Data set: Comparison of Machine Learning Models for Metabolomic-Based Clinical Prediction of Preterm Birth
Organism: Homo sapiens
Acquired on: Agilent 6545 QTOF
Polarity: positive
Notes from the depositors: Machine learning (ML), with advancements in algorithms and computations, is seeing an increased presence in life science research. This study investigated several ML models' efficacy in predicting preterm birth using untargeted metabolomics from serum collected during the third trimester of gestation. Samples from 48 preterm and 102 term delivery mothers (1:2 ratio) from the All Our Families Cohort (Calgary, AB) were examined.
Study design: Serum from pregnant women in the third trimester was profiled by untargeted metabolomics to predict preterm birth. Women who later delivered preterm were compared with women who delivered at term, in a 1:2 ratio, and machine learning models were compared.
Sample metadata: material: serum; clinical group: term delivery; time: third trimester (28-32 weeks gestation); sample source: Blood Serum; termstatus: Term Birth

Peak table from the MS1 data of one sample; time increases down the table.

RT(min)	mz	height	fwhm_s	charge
2.57	283.165	1.2e3	13	-
2.57	239.089	6.5e2	7	-
2.57	191.078	5.2e2	9	-
2.58	107.049	4.2e3	7	-
2.58	210.050	3.1e3	7	-
2.58	250.038	8.7e2	6	-
2.58	119.072	7.0e2	6	-
2.58	131.049	4.1e3	7	1
2.58	225.123	2.1e3	11	-
2.58	282.119	8.0e2	5	-
2.59	188.068	3.0e3	6	-
2.59	105.069	9.5e2	6	-
2.59	296.079	7.6e2	7	-
2.59	98.059	6.6e2	7	-
2.59	280.091	6.4e2	5	-
2.60	211.057	5.8e2	13	-
2.61	265.154	6.4e2	6	-
2.61	471.230	1.1e3	8	-
2.63	189.043	3.6e3	5	1
2.63	92.536	2.0e3	6	-
2.63	118.046	1.7e3	6	-
2.63	87.081	1.2e3	6	-
2.63	167.067	6.5e2	12	-
2.63	273.094	6.2e2	18	-
2.63	199.058	2.7e3	9	-
2.63	124.064	5.5e2	3	-
2.64	328.138	1.7e3	17	-
2.64	113.059	9.6e2	7	-
2.64	310.127	6.9e2	16	-
2.64	193.045	8.2e2	8	-
2.65	175.107	1.1e3	9	-
2.65	184.028	7.2e2	6	-
2.65	233.033	5.8e2	7	-
2.65	200.145	5.4e2	9	-
2.66	222.127	2.6e3	7	-
2.66	221.129	1.0e3	6	-
2.66	187.057	1.0e3	7	-
2.68	90.028	8.0e2	7	-
2.69	191.069	5.9e2	6	-
2.70	173.080	1.0e3	10	-
2.70	158.118	2.4e3	5	-
2.70	240.101	5.7e2	11	-
2.70	216.054	5.6e2	10	-
2.71	114.091	1.6e3	6	-
2.71	237.107	7.5e2	5	-
2.72	90.091	3.1e3	8	-
2.72	285.178	2.1e3	5	-
2.72	204.123	1.4e3	6	-
2.72	215.125	1.2e3	6	-
2.74	271.074	7.5e2	6	-
2.74	130.966	5.7e2	118	-
2.74	125.071	2.9e3	6	-
2.74	169.084	1.2e3	10	-
2.75	84.959	3.0e3	109	-
2.76	107.951	1.4e3	117	-
2.77	187.094	1.2e3	6	-
2.77	190.143	6.3e2	5	-
2.77	186.074	1.6e3	5	-
2.77	270.144	5.2e2	6	-
2.78	180.101	6.6e2	6	-
2.79	139.075	2.7e3	5	-
2.79	245.033	5.2e2	6	-
2.79	279.131	8.9e2	7	-
2.79	327.228	6.5e2	5	-
2.80	125.060	2.0e3	6	-
2.80	97.065	7.5e2	5	-
2.80	180.058	5.3e2	4	-
2.80	326.243	9.9e2	5	-
2.81	120.531	2.1e3	6	-
2.81	146.041	1.3e3	5	-
2.81	217.104	7.7e2	6	-
2.81	99.003	1.2e3	98	-
2.81	195.063	1.1e3	5	-
2.82	291.139	5.2e2	3	-
2.83	184.040	3.4e3	7	-
2.83	295.127	7.7e2	9	-
2.83	239.088	7.4e2	8	-
2.84	240.084	9.6e2	8	-
2.84	185.042	2.2e3	5	-
2.84	147.052	1.0e3	7	-
2.84	205.094	9.8e2	7	-
2.85	334.173	2.0e3	6	1
2.85	224.127	6.2e2	8	-
2.85	120.980	5.4e2	105	-
2.86	321.141	4.1e3	6	1
2.86	216.123	2.7e3	4	-
2.86	307.162	2.0e3	6	1
2.86	102.970	3.0e3	101	-
2.86	299.159	1.4e3	6	-
2.86	135.945	9.7e2	85	-
2.86	269.149	7.9e2	8	-
2.87	320.157	2.1e3	5	-
2.87	123.092	1.1e3	17	-
2.87	97.008	1.0e3	93	-
2.88	185.078	2.9e3	6	-
2.88	182.079	1.0e3	8	-
2.88	130.065	7.8e2	12	-
2.88	56.964	5.2e2	151	-
2.89	171.063	3.3e3	5	-
2.89	245.099	2.5e3	7	-
2.89	207.088	1.5e3	5	-
2.90	229.069	3.5e3	5	1
2.90	224.090	1.4e3	7	-
2.90	217.087	1.0e3	2	-
2.90	215.089	1.1e3	6	-
2.90	221.089	6.7e2	6	-
2.91	70.012	3.0e3	120	-
2.91	281.116	6.1e2	8	-
2.91	167.067	2.1e3	5	-
2.91	152.107	5.6e2	4	-
2.92	319.139	1.2e3	5	-
2.92	212.128	8.2e2	11	-
2.92	200.071	6.7e2	3	-
2.93	229.104	3.0e3	19	1
2.93	302.147	1.8e3	5	-
2.93	244.154	1.5e3	3	-
2.93	227.125	5.4e2	4	-
2.93	342.155	5.4e2	4	-
2.94	78.997	1.7e3	99	-
2.95	209.078	1.1e3	6	-
2.96	102.091	3.3e3	5	-
2.96	61.508	5.4e2	31	-
2.96	172.133	5.3e2	5	-
2.97	164.068	1.2e3	6	-
2.97	107.541	1.2e3	3	-
2.97	87.028	8.0e2	4	-
2.97	126.091	6.1e2	5	-
2.98	117.039	3.4e3	4	-
2.98	219.054	2.8e3	4	-
2.98	133.051	6.3e2	4	-
2.98	279.074	3.7e3	4	1
2.98	116.070	2.3e3	6	-
2.98	233.078	8.4e2	5	-
2.98	268.154	6.6e2	7	-
2.99	181.047	3.4e3	6	-
2.99	264.613	9.5e2	4	2
2.99	155.068	7.7e2	12	-
2.99	212.149	6.5e2	5	-
3.00	125.107	2.5e3	4	-
3.00	188.032	1.1e3	5	-
3.00	220.116	8.0e2	4	-
3.00	138.052	2.8e3	7	-
3.00	273.094	1.3e3	6	-
3.01	108.080	7.4e2	4	-
3.01	379.710	2.2e3	3	2
3.01	242.100	1.1e3	5	-
3.02	228.120	4.2e3	4	-
3.02	395.177	1.1e3	5	-
3.02	143.070	5.6e2	6	-
3.02	309.141	5.4e2	7	-
3.03	245.099	3.2e3	4	1
3.03	231.084	1.9e3	4	-
3.03	121.521	1.3e3	4	-
3.03	111.044	7.1e2	4	-
3.03	180.063	1.4e3	14	-
3.03	289.125	8.7e2	5	-
3.04	305.120	1.6e3	4	-
3.04	207.024	1.4e3	5	-
3.04	249.064	6.3e2	4	-
3.04	147.031	5.4e2	5	-
3.05	437.311	1.3e3	5	1
3.05	90.008	8.0e2	32	-
3.05	339.190	5.4e2	4	-
3.06	173.078	2.3e3	4	-
3.06	249.160	7.8e2	6	-
3.06	226.105	2.0e3	6	-
3.06	238.106	1.1e3	5	-
3.07	211.144	1.2e3	6	-
3.07	192.063	9.9e2	5	-
3.07	218.138	5.9e2	5	-
3.07	572.339	7.0e2	5	-
3.08	257.149	1.6e3	5	-
3.08	167.067	1.7e3	5	-
3.09	257.099	2.5e3	6	1
3.09	130.527	1.1e3	4	-
3.09	233.070	7.5e2	4	-
3.09	254.099	6.6e2	6	-
3.10	279.131	1.6e3	6	-
3.10	95.086	8.1e2	4	-
3.10	215.089	1.3e3	5	-
3.10	337.172	1.0e3	14	-
3.10	271.041	9.7e2	3	-
3.10	293.147	9.5e2	3	-
3.11	229.068	4.3e3	4	1
3.11	239.088	2.4e3	4	1
3.11	190.047	1.1e3	5	-
3.11	195.063	8.0e2	4	-
3.11	207.060	7.5e2	4	-
3.11	119.018	6.3e2	3	-
3.11	201.073	2.4e3	6	-
3.11	432.223	2.2e3	4	-
3.11	156.037	5.5e2	5	-
3.12	376.232	1.7e3	3	1
3.12	144.102	1.0e3	4	-
3.12	169.097	1.0e3	4	-
3.12	465.245	6.1e2	4	-
3.12	163.034	5.9e2	9	-
3.13	110.059	8.0e2	10	-
3.13	259.115	7.6e2	13	-
3.13	244.190	6.3e2	5	-
3.14	263.080	1.1e3	3	-
3.14	109.041	5.7e2	3	-
3.14	155.067	7.3e2	6	-
3.14	129.554	6.0e2	3	-
3.16	124.076	8.0e2	5	-
3.16	144.081	5.4e2	8	-
3.16	282.131	5.2e2	6	-
3.17	107.541	2.4e3	4	-
3.17	224.090	1.8e3	9	-
3.17	87.028	1.3e3	5	-
3.17	205.045	8.5e2	4	-
3.17	193.045	5.2e2	4	-
3.17	133.052	1.0e3	5	-
3.18	154.079	5.2e2	3	-
3.18	263.136	6.0e2	4	-
3.18	97.065	5.8e2	13	-
3.18	61.508	5.3e2	33	-
3.19	332.206	1.4e3	4	1
3.19	471.230	9.6e2	3	-
3.19	225.122	6.7e2	4	-
3.19	149.058	6.2e2	4	-
3.19	96.033	6.0e2	4	-
3.19	207.024	2.8e3	5	-
3.20	213.073	3.5e3	4	1
3.20	152.107	1.2e3	4	-
3.20	178.122	8.6e2	7	-
3.20	119.960	5.9e2	31	-
3.21	319.162	4.2e3	17	1
3.21	242.100	8.2e2	5	-
3.21	156.102	7.5e2	5	-
3.21	193.084	2.1e3	4	-
3.21	168.101	6.3e2	9	-
3.22	100.112	8.6e2	5	-
3.22	277.123	5.8e2	9	-
3.22	176.128	7.5e2	5	-
3.22	379.183	5.6e2	4	-
3.23	146.118	1.2e3	4	-
3.23	380.253	6.2e2	5	-
3.24	201.074	1.5e3	6	-
3.24	209.126	7.8e2	3	-
3.25	208.095	2.9e3	11	1
3.26	143.070	2.7e3	4	-
3.26	174.052	2.3e3	3	-
3.26	269.149	6.4e2	7	-
3.26	334.173	6.3e2	6	-
3.26	214.143	1.1e3	3	-
3.26	165.053	9.8e2	4	-
3.26	111.525	5.7e2	4	-
3.26	128.528	5.5e2	4	-
3.26	266.100	5.4e2	5	-
3.27	159.064	6.4e2	4	-
3.27	237.084	1.4e3	3	-
3.27	105.526	6.0e2	5	-
3.27	113.060	5.9e2	5	-
3.28	268.116	3.7e3	10	1
3.28	140.107	2.8e3	4	-
3.28	175.034	1.5e3	4	-
3.28	335.157	1.0e3	8	-
3.28	153.052	6.2e2	5	-
3.28	249.064	7.9e2	4	-
3.28	491.655	6.9e2	3	2
3.28	231.053	6.7e2	5	-
3.29	257.099	2.5e3	5	-
3.29	165.112	2.0e3	4	-
3.29	276.143	2.0e3	4	-
3.29	220.146	1.4e3	4	-
3.29	221.091	7.9e2	4	-
3.29	139.051	6.7e2	4	-
3.29	357.728	6.0e2	3	-
3.29	129.091	5.6e2	6	-
3.29	111.080	1.3e3	12	-
3.29	113.541	7.5e2	4	-
3.29	222.146	6.9e2	6	-
3.29	74.975	5.4e2	146	-
3.30	185.115	2.1e3	4	-
3.30	283.165	1.8e3	10	-
3.30	189.075	1.5e3	7	-
3.30	90.507	1.2e3	120	-
3.30	164.068	8.7e2	7	-
3.31	309.180	9.9e2	6	-
3.32	250.105	2.0e3	4	-
3.33	152.107	1.8e3	3	-
3.33	191.092	1.6e3	3	-
3.33	243.120	9.8e2	5	-
3.33	222.112	7.2e2	8	-
3.33	200.097	5.2e2	16	-
3.33	209.078	2.6e3	4	-
3.34	194.079	9.8e2	5	-
3.34	187.077	8.1e2	2	-
3.34	192.099	6.4e2	5	-
3.34	243.083	3.7e3	5	1
3.34	225.073	2.5e3	9	1
3.34	351.151	1.0e3	7	-
3.34	265.115	9.8e2	6	-
3.35	199.058	4.3e3	4	1
3.35	277.115	1.3e3	8	-
3.35	287.109	1.2e3	4	-
3.35	280.128	8.3e2	3	-
3.35	195.074	1.5e3	4	-
3.36	542.294	4.3e3	3	1
3.37	182.078	2.4e3	4	-
3.37	357.088	1.1e3	3	-
3.37	115.076	9.7e2	4	-
3.37	329.090	8.1e2	3	-
3.37	138.043	6.8e2	5	-
3.37	99.080	5.2e2	4	-
3.37	210.082	5.2e2	5	-
3.37	145.086	3.7e3	3	-
3.37	173.065	3.1e3	3	2
3.37	121.539	2.7e3	4	-
3.37	109.064	1.9e3	3	-
3.37	525.220	1.4e3	2	-
3.37	228.124	1.2e3	5	-
3.37	110.012	1.0e3	4	-
3.37	164.060	1.0e3	2	-
3.37	263.114	9.1e2	2	-
3.37	254.108	8.8e2	2	-
3.37	547.202	8.2e2	2	-
3.37	385.114	7.1e2	3	-
3.37	345.121	6.7e2	2	-
3.37	569.184	5.9e2	2	-
3.37	144.981	5.8e2	4	-
3.37	264.038	5.5e2	4	-
3.37	263.085	5.4e2	7	-
3.38	367.149	3.4e3	6	1
3.38	391.130	1.7e3	2	-
3.38	57.069	9.5e2	3	-
3.38	201.043	9.1e2	4	-
3.38	124.041	9.0e2	4	-
3.38	84.502	7.5e2	4	-
3.38	103.528	7.2e2	3	-
3.38	203.028	7.1e2	6	-
3.38	219.017	7.0e2	3	-
3.38	275.081	6.2e2	4	-
3.38	269.030	6.1e2	4	-
3.38	349.140	5.7e2	4	-
3.38	110.030	5.6e2	3	-
3.38	97.991	5.2e2	9	-
3.38	167.997	1.9e3	4	-
3.38	293.090	1.2e3	5	-
3.38	112.533	6.7e2	5	-
3.38	133.047	6.6e2	5	-
3.38	282.131	5.7e2	6	-
3.39	260.149	3.9e3	5	-
3.39	367.183	2.8e3	5	1
3.39	167.067	2.1e3	3	-
3.39	171.099	1.4e3	4	-
3.39	334.173	1.3e3	3	-
3.39	196.094	9.0e2	19	-
3.39	408.159	7.3e2	3	-
3.39	163.034	6.9e2	4	-
3.39	129.038	6.4e2	4	-
3.39	432.209	2.7e3	6	1
3.39	202.108	2.0e3	4	-
3.39	521.334	1.4e3	3	1
3.39	202.047	1.2e3	4	-
3.40	184.097	2.9e3	3	-
3.40	425.188	2.7e3	2	1
3.40	211.144	1.9e3	4	-
3.40	170.081	1.2e3	4	-
3.40	321.141	3.8e3	3	1
3.40	395.177	1.7e3	3	1
3.40	299.160	1.4e3	4	-
3.40	255.120	1.0e3	5	-
3.40	437.311	7.1e2	3	-
3.41	316.162	8.1e2	4	-
3.41	156.102	7.4e2	8	-
3.42	178.083	3.3e3	6	1
3.42	120.080	1.6e3	4	-
3.42	267.169	9.1e2	3	-
3.42	102.091	8.4e2	4	-
3.42	166.122	7.1e2	3	-
3.42	437.225	5.4e2	5	-
3.42	120.531	5.2e2	6	-
3.42	187.090	2.4e3	2	-
3.42	225.122	2.3e3	2	-
3.42	256.175	1.0e3	3	-
3.42	294.135	6.7e2	4	-
3.43	239.148	3.4e3	3	1
3.43	307.162	1.3e3	4	-
3.43	139.051	1.1e3	3	-
3.43	323.100	5.7e2	3	-
3.43	548.379	6.2e2	9	-
3.44	166.085	3.4e3	4	1
3.44	219.054	1.6e3	4	-
3.44	104.518	1.2e3	4	-
3.44	73.065	9.2e2	3	-
3.44	89.060	8.7e2	3	-
3.44	87.028	8.5e2	3	-
3.44	307.113	7.0e2	2	-
3.44	223.144	1.7e3	4	-
3.44	259.048	1.0e3	3	-
3.44	107.541	7.5e2	3	-
3.44	126.091	7.0e2	2	-
3.44	133.051	6.7e2	3	-
3.45	205.044	2.1e3	4	-
3.45	185.012	1.3e3	4	-
3.45	346.173	7.8e2	7	-
3.45	569.291	7.5e2	4	-
3.45	130.028	7.3e2	4	-
